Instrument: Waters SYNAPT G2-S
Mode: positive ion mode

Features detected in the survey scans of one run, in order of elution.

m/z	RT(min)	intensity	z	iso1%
357.103	1.46	1.8e3	-	-
341.047	1.46	1.7e3	-	-
250.988	1.46	1.4e3	-	-
206.997	1.46	1.4e3	-	-
186.056	1.46	1.1e3	-	-
339.093	1.46	8.3e2	-	-
776.980	1.46	4.7e2	-	-
330.006	1.52	1.9e3	-	-
285.946	1.52	1.7e3	-	-
199.059	1.52	1.6e3	-	-
222.992	1.52	1.1e3	-	-
137.988	1.52	7.6e2	-	-
237.007	1.52	6.6e2	-	-
627.075	1.52	5.9e2	-	-
356.044	1.52	5.4e2	-	-
337.960	1.52	5.0e2	-	-
155.081	1.57	1.6e3	-	-
358.111	1.57	1.4e3	-	-
180.982	1.57	9.8e2	-	-
144.066	1.65	1.6e3	-	-
240.086	1.71	1.8e3	-	-
283.140	1.71	1.4e3	-	-
245.096	1.79	1.9e3	-	-
279.094	1.79	1.7e3	-	-
160.097	1.85	2.0e3	-	-
252.085	1.85	1.8e3	-	-
353.083	1.85	1.7e3	-	-
138.092	1.85	1.7e3	-	-
241.118	1.93	1.8e3	-	-
168.102	1.93	1.8e3	-	-
249.123	1.93	1.7e3	-	-
210.076	1.93	1.5e3	-	-
155.070	1.93	1.4e3	-	-
154.086	1.99	1.7e3	-	-
177.102	1.99	1.6e3	-	-
212.037	1.99	1.5e3	-	-
453.099	1.99	1.2e3	-	-
252.123	2.05	1.7e3	-	-
304.117	2.05	1.4e3	-	-
230.081	2.05	1.2e3	-	-
266.102	2.05	1.2e3	-	-
240.123	2.05	1.2e3	-	-
443.152	2.05	1.1e3	-	-
384.129	2.05	1.1e3	-	-
422.139	2.05	1.1e3	-	-
273.094	2.13	1.9e3	-	-
117.070	2.13	1.7e3	-	-
121.065	2.13	1.7e3	-	-
232.097	2.13	1.3e3	-	-
231.112	2.28	1.6e3	-	-
343.133	2.34	1.4e3	-	-
357.115	2.42	2.0e3	-	-
105.070	2.42	1.9e3	-	-
469.202	2.42	1.8e3	-	-
161.096	2.42	1.6e3	-	-
149.096	2.42	1.5e3	-	-
135.117	2.42	1.5e3	-	-
371.131	2.42	1.4e3	-	-
209.154	2.42	1.4e3	-	-
247.096	2.42	1.3e3	-	-
351.140	2.42	9.9e2	-	-
189.128	2.42	9.7e2	-	-
191.144	2.42	9.7e2	-	-
217.085	2.42	9.1e2	-	-
207.138	2.42	9.1e2	-	-
335.146	2.48	1.8e3	-	-
253.105	2.48	1.3e3	-	-
245.079	2.48	1.0e3	-	-
280.119	2.53	1.6e3	-	-
290.140	2.53	1.4e3	-	-
177.091	2.53	1.1e3	-	-
355.099	2.61	1.9e3	-	-
215.105	2.61	1.7e3	-	-
471.181	2.61	1.6e3	-	-
281.136	2.61	1.6e3	-	-
443.189	2.61	1.4e3	-	-
346.130	2.61	1.1e3	-	-
358.130	2.61	9.4e2	-	-
219.138	2.61	8.0e2	-	-
147.117	2.61	7.2e2	-	-
439.156	2.67	1.9e3	-	-
409.110	2.67	1.0e3	-	-
323.146	2.67	6.8e2	-	-
133.065	2.75	1.9e3	-	-
365.120	2.75	1.3e3	-	-
245.117	2.75	8.2e2	-	-
163.112	2.75	8.1e2	-	-
128.062	2.75	7.9e2	-	-
153.068	2.81	1.2e3	-	-
245.129	2.89	2.0e3	-	-
167.107	2.89	9.4e2	-	-
357.169	2.89	8.8e2	-	-
201.956	2.89	6.4e2	-	-
123.117	2.89	5.1e2	-	-
161.134	2.89	4.2e2	-	-
113.987	2.95	1.6e3	-	-
309.167	2.95	1.5e3	-	-
343.136	2.95	1.2e3	-	-
151.112	2.95	1.0e3	-	-
123.081	3.01	1.8e3	-	-
311.183	3.01	1.6e3	-	-
235.133	3.01	1.4e3	-	-
463.120	3.01	1.3e3	-	-
169.086	3.01	1.0e3	-	-
337.162	3.01	8.8e2	-	-
253.142	3.01	8.5e2	-	-
485.142	3.01	7.8e2	-	-
182.058	3.01	6.4e2	-	-
295.113	3.01	6.0e2	-	-
243.121	3.09	1.9e3	-	-
339.159	3.09	1.3e3	-	-
286.108	3.09	1.3e3	-	-
244.096	3.09	1.1e3	-	-
297.167	3.09	8.7e2	-	-
288.124	3.09	4.6e2	-	-
408.131	3.09	4.6e2	-	-
367.134	3.15	1.6e3	-	-
411.165	3.15	1.2e3	-	-
269.149	3.23	1.9e3	-	-
187.112	3.23	1.8e3	-	-
293.136	3.23	1.6e3	-	-
201.127	3.23	1.3e3	-	-
145.102	3.23	1.1e3	-	-
175.112	3.23	9.4e2	-	-
313.162	3.23	8.2e2	-	-
173.097	3.23	8.1e2	-	-
465.170	3.23	8.0e2	-	-
155.086	3.23	6.5e2	-	-
157.101	3.23	6.1e2	-	-
443.133	3.23	5.6e2	-	-
146.060	3.28	1.8e3	-	-
107.050	3.28	1.6e3	-	-
173.132	3.28	1.2e3	-	-
374.254	3.28	8.8e2	-	-
132.081	3.28	8.2e2	-	-
144.082	3.28	7.3e2	-	-
229.141	3.36	1.8e3	-	-
473.201	3.36	1.6e3	-	-
279.157	3.36	1.6e3	-	-
291.119	3.36	1.4e3	-	-
109.102	3.36	9.3e2	-	-
315.120	3.36	7.3e2	-	-
207.067	3.36	5.2e2	-	-
431.189	3.36	4.7e2	-	-
208.943	3.36	4.6e2	-	-
257.080	3.36	4.0e2	-	-
175.148	3.42	1.9e3	-	-
225.043	3.42	1.5e3	-	-
429.186	3.42	1.4e3	-	-
307.151	3.42	1.4e3	-	-
409.183	3.42	1.4e3	-	-
303.119	3.42	1.2e3	-	-
447.197	3.42	1.2e3	-	-
125.097	3.42	8.3e2	-	-
129.070	3.42	6.8e2	-	-
147.081	3.42	5.1e2	-	-
294.138	3.42	3.9e2	-	-
275.091	3.42	3.1e2	-	-
330.136	3.48	1.9e3	-	-
295.189	3.48	1.7e3	-	-
279.122	3.48	9.5e2	-	-
371.166	3.48	6.9e2	-	-
207.112	3.48	5.3e2	-	-
315.126	3.48	4.7e2	-	-
235.169	3.48	4.5e2	-	-
321.167	3.48	4.1e2	-	-
450.176	3.56	1.6e3	-	-
405.115	3.56	1.3e3	-	-
151.039	3.56	1.2e3	-	-
359.131	3.62	1.5e3	-	-
231.136	3.62	1.4e3	-	-
175.075	3.62	1.3e3	-	-
237.185	3.62	8.4e2	-	-
195.088	3.62	5.1e2	-	-
195.138	3.62	3.6e2	-	-
221.118	3.70	1.9e3	-	-
307.152	3.70	1.6e3	-	-
401.142	3.70	1.5e3	-	-
209.153	3.70	1.4e3	-	-
223.132	3.70	1.1e3	-	-
195.101	3.70	8.2e2	-	-
165.128	3.70	6.9e2	-	-
116.975	3.70	5.8e2	-	-
102.013	3.70	5.7e2	-	-
271.096	3.70	4.5e2	-	-
317.121	3.75	5.0e2	-	-
261.131	3.75	3.7e2	-	-
423.127	3.83	1.5e3	-	-
421.110	3.83	9.6e2	-	-
217.123	3.89	1.8e3	-	-
277.143	3.89	6.0e2	-	-
355.174	3.89	5.8e2	-	-
250.900	3.89	3.9e2	-	-
209.929	3.89	3.3e2	-	-
421.156	3.95	1.3e3	-	-
105.034	3.95	1.0e3	-	-
138.055	3.95	8.4e2	-	-
273.076	3.95	6.4e2	-	-
124.956	3.95	3.0e2	-	-
303.119	4.03	1.6e3	-	-
247.095	4.03	4.7e2	-	-
368.206	4.03	4.6e2	-	-
239.088	4.03	3.8e2	-	-
179.917	4.03	2.6e2	-	-
431.134	4.08	1.3e3	-	-
158.962	4.08	9.6e2	-	-
257.135	4.08	8.9e2	-	-
523.251	4.16	1.6e3	1	31
372.147	4.16	1.3e3	-	-
151.922	4.16	9.9e2	-	-
245.080	4.16	6.5e2	-	-
563.246	4.16	5.2e2	-	-
467.152	4.16	4.4e2	-	-
453.173	4.16	3.3e2	-	-
409.146	4.22	1.7e3	-	-
215.127	4.22	1.4e3	-	-
161.133	4.22	4.2e2	-	-
159.117	4.30	1.9e3	-	-
413.141	4.30	1.8e3	-	-
143.086	4.30	1.4e3	-	-
117.070	4.30	1.3e3	-	-
157.101	4.30	1.2e3	-	-
141.070	4.30	1.2e3	-	-
115.054	4.30	1.1e3	-	-
237.111	4.30	9.1e2	-	-
217.032	4.30	8.5e2	-	-
201.127	4.30	6.0e2	-	-
185.132	4.30	5.7e2	-	-
268.095	4.30	4.7e2	-	-
152.062	4.30	3.1e2	-	-
435.125	4.30	2.5e2	-	-
135.117	4.36	1.4e3	-	-
265.142	4.36	9.5e2	-	-
141.127	4.36	8.9e2	-	-
229.156	4.36	5.7e2	-	-
163.075	4.42	1.6e3	-	-
107.086	4.42	1.6e3	-	-
107.049	4.42	1.6e3	-	-
275.125	4.42	9.1e2	-	-
200.070	4.42	4.1e2	-	-
153.091	4.42	2.7e2	-	-
291.156	4.50	1.6e3	-	-
449.141	4.50	1.6e3	-	-
211.132	4.50	7.3e2	-	-
247.891	4.50	2.6e2	-	-
316.211	4.55	1.7e3	-	-
187.127	4.55	5.4e2	-	-
125.060	4.55	2.2e2	-	-
133.065	4.63	1.8e3	-	-
299.200	4.63	1.6e3	-	-
147.080	4.63	1.4e3	-	-
370.221	4.63	1.2e3	-	-
273.111	4.63	1.1e3	-	-
253.196	4.63	1.0e3	-	-
191.143	4.63	8.7e2	-	-
209.153	4.63	5.6e2	-	-
315.133	4.63	4.9e2	-	-
229.141	4.69	1.7e3	-	-
136.932	4.69	9.9e2	-	-
214.917	4.69	6.5e2	-	-
156.043	4.69	4.9e2	-	-
250.900	4.69	4.4e2	-	-
131.951	4.69	3.8e2	-	-
130.978	4.69	2.7e2	-	-
130.008	4.69	2.1e2	-	-
235.132	4.77	1.8e3	-	-
395.253	4.77	1.6e3	-	-
308.152	4.77	1.3e3	-	-
181.087	4.77	1.0e3	-	-
229.087	4.77	9.5e2	-	-
209.939	4.77	7.4e2	-	-
237.934	4.77	4.7e2	-	-
433.148	4.77	4.1e2	-	-
247.095	4.77	2.5e2	-	-
114.971	4.82	8.1e2	-	-
167.917	4.82	7.7e2	-	-
433.142	4.82	3.4e2	-	-
177.957	4.82	2.2e2	-	-
361.144	4.82	1.7e2	-	-
223.170	4.88	1.4e3	-	-
281.172	4.88	1.1e3	-	-
385.149	4.88	6.6e2	-	-
138.963	4.88	4.0e2	-	-
203.070	4.96	1.4e3	-	-
320.149	4.96	1.3e3	-	-
142.967	4.96	7.1e2	-	-
116.976	4.96	5.0e2	-	-
476.248	4.96	4.6e2	-	-
173.058	4.96	4.1e2	-	-
173.985	4.96	2.0e2	-	-
349.125	5.02	1.6e3	-	-
181.086	5.02	1.0e3	-	-
184.885	5.02	4.8e2	-	-
135.993	5.02	2.9e2	-	-
279.865	5.02	2.3e2	-	-
177.055	5.10	1.4e3	-	-
268.910	5.10	1.2e3	-	-
218.928	5.10	9.1e2	-	-
131.050	5.10	6.4e2	-	-
103.009	5.10	2.0e2	-	-
247.169	5.10	1.9e2	-	-
253.196	5.15	1.7e3	-	-
159.957	5.15	1.0e3	-	-
317.212	5.15	9.8e2	-	-
141.959	5.15	9.6e2	-	-
130.967	5.15	8.7e2	-	-
245.894	5.15	6.7e2	-	-
383.131	5.15	5.3e2	-	-
101.940	5.15	3.9e2	-	-
122.027	5.15	2.7e2	-	-
317.122	5.15	2.0e2	-	-
429.172	5.23	1.8e3	-	-
125.096	5.23	1.7e3	-	-
125.987	5.23	1.4e3	-	-
236.938	5.23	8.7e2	-	-
286.920	5.23	8.1e2	-	-
124.956	5.23	4.0e2	-	-
149.023	5.23	4.0e2	-	-
220.112	5.23	3.7e2	-	-
179.918	5.23	3.1e2	-	-
194.927	5.23	2.3e2	-	-
384.147	5.29	1.9e3	-	-
370.221	5.29	1.2e3	-	-
208.944	5.29	9.2e2	-	-
239.058	5.29	9.0e2	-	-
147.081	5.29	8.6e2	-	-
209.928	5.29	4.4e2	-	-
166.959	5.29	3.9e2	-	-
259.135	5.29	3.8e2	-	-
179.064	5.29	3.5e2	-	-
103.956	5.29	3.0e2	-	-
307.861	5.29	2.5e2	-	-
178.123	5.29	2.1e2	-	-
407.129	5.35	1.3e3	-	-
126.972	5.35	1.3e3	-	-
254.024	5.35	1.0e3	-	-
112.956	5.35	9.1e2	-	-
331.208	5.35	8.4e2	-	-
201.956	5.35	5.5e2	-	-
192.948	5.35	4.6e2	-	-
181.933	5.35	4.4e2	-	-
111.969	5.35	3.2e2	-	-
145.065	5.35	2.8e2	-	-
149.907	5.35	2.4e2	-	-
316.211	5.43	9.3e2	-	-
191.941	5.43	7.3e2	-	-
223.908	5.43	4.5e2	-	-
190.933	5.48	1.7e3	-	-
137.096	5.48	1.6e3	-	-
191.070	5.48	7.6e2	-	-
409.146	5.56	1.6e3	-	-
473.198	5.56	9.1e2	-	-
117.935	5.56	8.7e2	-	-
245.896	5.56	8.0e2	-	-
115.965	5.56	7.1e2	-	-
499.213	5.62	7.1e2	-	-
116.951	5.62	3.4e2	-	-
227.128	5.70	1.9e3	-	-
425.140	5.70	1.7e3	-	-
451.156	5.70	1.5e3	-	-
125.096	5.70	1.3e3	-	-
167.071	5.70	1.2e3	-	-
369.152	5.81	9.9e2	-	-
361.149	5.81	3.6e2	-	-
117.070	5.89	1.8e3	-	-
157.101	5.89	1.7e3	-	-
440.167	5.89	1.6e3	-	-
211.148	5.89	1.5e3	-	-
365.192	5.89	1.5e3	-	-
129.069	5.89	1.4e3	-	-
350.240	5.89	1.3e3	-	-
301.215	5.89	1.3e3	-	-
236.168	5.89	1.2e3	-	-
153.069	5.89	1.0e3	-	-
142.078	5.89	9.4e2	-	-
245.117	5.89	8.5e2	-	-
165.128	5.89	4.5e2	-	-
187.112	5.95	1.9e3	-	-
137.096	5.95	1.8e3	-	-
293.172	5.95	1.7e3	-	-
337.161	5.95	1.5e3	-	-
281.136	5.95	1.4e3	-	-
219.138	5.95	1.2e3	-	-
488.248	5.95	1.1e3	-	-
211.132	5.95	7.6e2	-	-
309.166	5.95	5.1e2	-	-
223.131	5.95	4.7e2	-	-
203.143	6.03	2.0e3	-	-
401.177	6.03	1.6e3	-	-
291.157	6.03	9.2e2	-	-
273.166	6.03	8.3e2	-	-
414.268	6.03	8.2e2	-	-
175.075	6.03	7.8e2	-	-
185.115	6.03	6.9e2	-	-
105.070	6.09	1.9e3	-	-
471.219	6.09	1.9e3	-	-
385.146	6.09	1.8e3	-	-
324.181	6.09	1.6e3	-	-
145.065	6.09	1.5e3	-	-
163.075	6.09	9.2e2	-	-
